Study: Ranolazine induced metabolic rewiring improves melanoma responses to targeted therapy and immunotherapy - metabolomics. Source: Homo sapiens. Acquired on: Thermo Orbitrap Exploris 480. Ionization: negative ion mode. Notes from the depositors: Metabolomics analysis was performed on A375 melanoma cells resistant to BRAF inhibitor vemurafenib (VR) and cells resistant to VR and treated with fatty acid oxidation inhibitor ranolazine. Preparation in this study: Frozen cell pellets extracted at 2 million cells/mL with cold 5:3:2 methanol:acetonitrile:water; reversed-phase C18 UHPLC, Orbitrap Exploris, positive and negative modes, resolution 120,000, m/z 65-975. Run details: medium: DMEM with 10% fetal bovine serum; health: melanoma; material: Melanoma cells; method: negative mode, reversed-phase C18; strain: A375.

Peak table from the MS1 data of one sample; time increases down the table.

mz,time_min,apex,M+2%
225.111,2.08,1.4e5,-
431.135,2.08,1.3e5,-
945.506,2.08,9.8e4,-
951.509,2.08,8.0e4,-
389.255,2.08,7.5e4,-
456.239,2.08,7.1e4,-
470.756,2.08,7.0e4,-
443.230,2.08,5.8e4,-
810.529,2.08,6.8e5,-
136.892,2.08,5.6e5,-
445.150,2.08,3.1e5,-
277.145,2.08,2.5e5,-
449.312,2.08,1.5e5,-
237.150,2.08,1.4e5,-
226.181,2.08,1.3e5,-
99.045,2.08,6.8e4,-
129.019,2.08,6.6e4,-
549.290,2.08,5.8e4,-
240.059,2.09,5.8e5,-
812.545,2.09,5.2e5,-
473.403,2.09,3.5e5,-
732.482,2.09,3.0e5,-
445.186,2.09,2.3e5,-
405.268,2.09,2.1e5,-
225.025,2.09,1.2e5,-
443.265,2.09,1.2e5,-
463.289,2.09,1.2e5,-
583.382,2.09,1.0e5,-
568.362,2.09,1.0e5,-
427.200,2.09,6.2e4,-
271.191,2.09,6.2e5,-
720.897,2.09,5.1e5,-
958.516,2.09,4.5e5,-
585.328,2.09,4.3e5,-
758.498,2.09,3.1e5,-
361.223,2.09,2.3e5,-
87.617,2.09,2.2e5,-
284.268,2.09,2.1e5,-
459.166,2.09,1.8e5,-
224.028,2.09,1.6e5,-
431.170,2.09,1.2e5,-
421.057,2.09,9.5e4,-
84.502,2.09,8.8e4,-
355.249,2.09,8.7e4,-
327.254,2.09,7.7e4,-
65.015,2.09,7.6e4,-
848.544,2.09,6.7e4,-
117.056,2.09,6.2e4,-
357.228,2.10,3.4e5,-
375.277,2.10,1.9e5,-
435.278,2.10,1.8e5,-
301.202,2.10,1.7e5,-
97.328,2.10,1.4e5,-
469.246,2.10,1.2e5,-
944.502,2.10,1.2e5,-
331.213,2.10,1.1e5,-
501.111,2.10,9.5e4,-
433.263,2.10,7.9e4,-
479.118,2.10,7.9e4,-
85.030,2.10,7.6e4,-
341.091,2.10,6.2e4,-
419.247,2.10,5.8e4,-
227.028,2.10,1.5e5,-
87.728,2.10,8.9e4,-
114.020,2.10,6.8e4,-
355.107,2.10,6.4e4,-
80.917,2.10,6.3e4,-
93.824,2.10,5.9e4,-
103.040,2.10,5.8e4,-
283.192,2.10,5.7e5,-
832.513,2.10,1.7e5,-
163.076,2.10,1.6e5,-
806.498,2.10,1.5e5,-
308.198,2.10,1.1e5,-
791.542,2.10,1.1e5,-
642.373,2.10,1.1e5,-
87.393,2.10,8.5e4,-
259.137,2.10,7.7e4,-
385.223,2.10,7.5e4,-
455.276,2.10,6.8e4,-
313.165,2.10,6.6e4,-
145.051,2.10,6.4e4,-
374.113,2.10,6.4e4,-
582.378,2.11,2.6e5,-
814.560,2.11,2.2e5,-
109.041,2.11,1.7e5,-
99.020,2.11,1.0e5,-
286.211,2.11,8.9e4,-
746.496,2.11,8.7e4,-
97.041,2.11,7.8e4,-
331.249,2.11,7.5e4,-
461.239,2.11,7.4e4,-
796.512,2.11,7.2e4,-
655.385,2.12,3.1e5,-
808.513,2.12,2.4e5,-
73.030,2.12,1.7e5,-
377.273,2.12,9.8e4,-
399.239,2.12,9.6e4,-
223.134,2.12,8.1e4,-
93.824,2.12,6.6e4,-
445.246,2.12,2.0e5,-
757.915,2.12,1.6e5,-
305.176,2.12,1.1e5,-
762.958,2.12,9.8e4,-
245.103,2.12,9.0e4,-
227.401,2.13,4.2e5,-
459.260,2.13,3.9e5,-
341.233,2.13,3.1e5,-
195.139,2.13,2.8e5,-
375.257,2.13,2.1e5,-
287.223,2.13,1.7e5,-
287.186,2.13,1.1e5,-
472.347,2.13,1.1e5,-
761.448,2.13,1.0e5,-
581.372,2.13,9.9e4,-
456.263,2.13,9.8e4,-
862.558,2.13,9.6e4,-
422.258,2.13,1.1e5,-
498.262,2.13,8.3e4,-
431.177,2.13,7.9e4,-
800.545,2.13,7.9e4,-
840.573,2.13,7.0e4,-
450.257,2.14,3.1e5,-
219.103,2.14,1.8e5,-
297.207,2.14,1.7e5,-
489.147,2.14,1.3e5,-
503.163,2.14,1.1e5,-
207.139,2.14,1.0e5,-
446.357,2.14,8.4e4,-
445.200,2.14,8.4e4,-
431.185,2.14,7.8e4,-
457.212,2.14,7.3e4,-
383.175,2.14,6.3e5,-
391.289,2.14,4.0e5,-
442.329,2.14,2.5e5,-
428.313,2.14,2.5e5,-
413.166,2.14,2.0e5,-
359.262,2.14,1.7e5,-
641.370,2.14,1.7e5,-
382.308,2.14,1.6e5,-
758.417,2.14,1.5e5,-
692.884,2.14,1.3e5,-
307.200,2.14,1.3e5,-
315.218,2.14,1.2e5,-
387.294,2.14,1.1e5,-
533.370,2.14,1.0e5,-
557.461,2.14,9.6e4,-
351.217,2.14,9.0e4,-
378.301,2.14,8.5e4,-
404.255,2.14,7.9e4,-
755.448,2.14,7.5e4,-
375.314,2.14,6.9e4,-
377.254,2.14,6.8e4,-
259.119,2.14,6.3e4,-
406.271,2.14,5.9e4,-
353.200,2.15,6.6e5,-
443.196,2.15,4.6e5,-
371.138,2.15,3.7e5,-
761.535,2.15,3.1e5,-
714.508,2.15,2.6e5,-
313.202,2.15,2.5e5,-
653.358,2.15,2.0e5,-
469.293,2.15,1.7e5,-
241.217,2.15,1.3e5,-
243.160,2.15,1.3e5,-
545.264,2.15,1.1e5,-
237.150,2.15,1.0e5,-
191.108,2.15,9.8e4,-
358.250,2.15,9.4e4,-
549.290,2.15,9.4e4,-
355.107,2.15,9.1e4,-
405.249,2.15,7.8e4,-
385.171,2.15,7.7e4,-
497.168,2.15,7.7e4,-
295.086,2.15,7.3e4,-
331.140,2.15,7.1e4,-
833.516,2.15,7.0e4,-
373.259,2.15,6.7e4,-
457.281,2.15,6.4e4,-
448.176,2.15,5.6e4,-
766.530,2.15,5.4e4,-
473.218,2.15,5.6e5,-
299.223,2.15,4.5e5,-
375.239,2.15,3.7e5,-
405.304,2.15,3.5e5,-
404.151,2.15,3.0e5,-
421.106,2.15,2.8e5,-
459.202,2.15,2.0e5,-
361.223,2.15,1.8e5,-
97.328,2.15,1.8e5,-
492.346,2.15,1.5e5,-
93.824,2.15,8.6e4,-
273.134,2.15,8.5e4,-
439.183,2.15,6.4e4,-
257.139,2.15,5.9e4,-
785.516,2.15,5.9e4,-
453.287,2.15,5.8e4,-
417.268,2.15,4.5e5,-
450.759,2.15,1.7e5,-
169.123,2.15,1.7e5,-
